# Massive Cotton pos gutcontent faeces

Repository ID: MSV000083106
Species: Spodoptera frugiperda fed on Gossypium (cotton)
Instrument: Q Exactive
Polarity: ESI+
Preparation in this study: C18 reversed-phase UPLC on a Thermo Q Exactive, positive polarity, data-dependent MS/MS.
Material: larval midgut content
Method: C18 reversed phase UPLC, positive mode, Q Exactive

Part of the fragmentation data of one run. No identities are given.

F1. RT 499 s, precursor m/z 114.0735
71.0297,100%
72.9377,58%
91.0578,57%
91.0012,44%
73.0474,44%
62.0245,41%
81.9964,15%
90.9484,9%
90.0014,9%
100.0062,6%

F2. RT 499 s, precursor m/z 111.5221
88.0048,100%
89.0025,65%
78.9996,18%
79.9973,12%
97.0100,10%
98.0078,5%
79.0185,3%

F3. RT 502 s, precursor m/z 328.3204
263.9048,100%
286.9211,22%
281.9156,16%
245.8943,14%
263.8655,8%
221.2702,6%
95.0162,6%
121.9886,5%
227.2524,4%
207.8767,4%

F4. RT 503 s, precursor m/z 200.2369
128.9509,100%
158.9614,42%
135.9454,30%
114.9718,24%
117.9351,17%
55.9351,12%
88.9690,10%
146.9614,10%
200.2372,9%
107.9508,7%

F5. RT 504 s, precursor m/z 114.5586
71.0298,100%
62.0245,33%
91.0579,19%
73.0475,18%
91.0012,16%
72.0814,8%
81.9962,6%
92.0000,6%
82.9950,5%
107.9503,4%

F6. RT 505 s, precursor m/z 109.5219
77.9994,100%
87.0046,98%
77.0018,5%
86.0069,4%
72.9378,3%

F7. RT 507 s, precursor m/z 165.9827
142.9669,100%
102.0223,24%
165.9828,13%
84.0120,10%
120.0328,8%
124.9567,6%
125.0381,5%
83.9303,4%
151.0751,3%

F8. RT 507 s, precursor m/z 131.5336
88.0048,100%
78.9996,23%
97.0100,17%
115.9645,14%
122.0196,9%
99.0037,4%
100.0144,4%
79.0184,3%
116.9722,3%

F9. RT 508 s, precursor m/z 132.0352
88.0048,100%
89.0025,68%
122.0196,19%
78.9995,14%
97.0102,13%
115.9644,13%
98.0077,10%
117.9597,8%
99.0037,7%
100.0143,6%

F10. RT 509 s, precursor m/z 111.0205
88.0048,100%
78.9995,30%
97.0100,5%
87.0045,4%

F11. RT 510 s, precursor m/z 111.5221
88.0048,100%
89.0025,59%
78.9995,19%
97.0100,11%
79.9972,10%
98.0076,9%

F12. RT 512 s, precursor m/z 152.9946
89.0025,100%
112.0183,28%
111.9688,19%
88.0048,19%
130.0169,17%
79.9972,17%
98.0077,15%
100.0143,13%
117.9597,9%
70.9424,8%

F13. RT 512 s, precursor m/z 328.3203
263.9050,100%
286.9208,22%
281.9154,13%
245.8940,12%
95.0165,9%
263.8649,7%
221.7787,6%
200.7802,5%
174.0447,5%
307.9460,5%

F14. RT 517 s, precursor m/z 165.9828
142.9669,100%
102.0223,21%
165.9828,10%
84.0119,8%
124.9566,8%
83.9304,5%
120.0328,4%

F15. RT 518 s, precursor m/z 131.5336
88.0048,100%
78.9995,22%
97.0101,12%
115.9643,10%
122.0193,8%
111.0205,5%
116.9720,3%

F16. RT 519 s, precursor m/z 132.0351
88.0048,100%
89.0025,69%
122.0193,17%
97.0100,17%
78.9995,16%
98.0077,14%
115.9643,13%
79.9973,10%
117.9597,10%
99.0037,8%

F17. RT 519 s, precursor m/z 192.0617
128.0195,100%
110.0091,29%
151.0352,11%
146.0298,11%
169.0346,8%
82.0145,8%
100.0249,7%
123.9647,6%
86.9932,4%
68.9828,4%

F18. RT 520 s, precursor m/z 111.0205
88.0048,100%
78.9996,28%
97.0100,7%
79.0184,4%
87.0044,4%

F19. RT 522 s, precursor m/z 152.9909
90.0013,100%
112.9671,76%
71.9409,53%
89.0025,49%
101.0116,47%
68.9433,29%
136.0393,28%
113.0170,28%
80.9959,28%
99.0064,22%

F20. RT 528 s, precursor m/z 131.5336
88.0048,100%
78.9995,21%
115.9644,16%
97.0100,13%
122.0196,8%
111.0206,5%
100.0143,4%

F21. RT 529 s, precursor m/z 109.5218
77.9994,100%
87.0046,76%
86.0071,3%

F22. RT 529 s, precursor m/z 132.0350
88.0048,100%
89.0026,67%
122.0196,16%
97.0101,13%
115.9646,13%
98.0078,12%
78.9996,12%
79.9974,10%
112.0182,7%
117.9597,7%

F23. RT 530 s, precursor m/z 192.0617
128.0197,100%
110.0092,31%
151.0358,11%
169.0352,11%
146.0300,11%
82.0145,8%
100.0249,7%
123.9649,5%
96.9957,4%
86.9934,4%

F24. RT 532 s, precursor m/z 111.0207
88.0049,100%
78.9997,36%
97.0101,12%
77.9994,4%

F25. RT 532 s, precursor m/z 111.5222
88.0048,100%
89.0025,57%
78.9996,19%
79.9973,12%
97.0101,10%
98.0078,7%

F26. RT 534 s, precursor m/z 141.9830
118.9678,100%
113.9641,10%
100.9570,10%
141.9835,9%
104.8688,5%

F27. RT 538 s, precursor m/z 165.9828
142.9670,100%
102.0224,17%
165.9829,10%
84.0120,9%
120.0326,5%
83.9304,3%
124.9565,3%

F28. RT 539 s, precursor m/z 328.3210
263.9049,100%
286.9211,25%
281.9163,16%
245.8949,14%
263.8657,10%
217.9721,8%
235.8714,8%
264.8741,7%
95.0164,6%
185.1112,5%

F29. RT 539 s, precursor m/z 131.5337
88.0048,100%
78.9996,23%
115.9645,13%
97.0102,11%
122.0195,8%
111.0203,6%
79.0185,5%
116.9724,3%

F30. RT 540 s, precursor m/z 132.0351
88.0049,100%
89.0026,71%
97.0101,16%
122.0196,15%
115.9645,13%
78.9995,10%
111.0207,9%
79.9974,9%
98.0077,9%
112.0184,7%
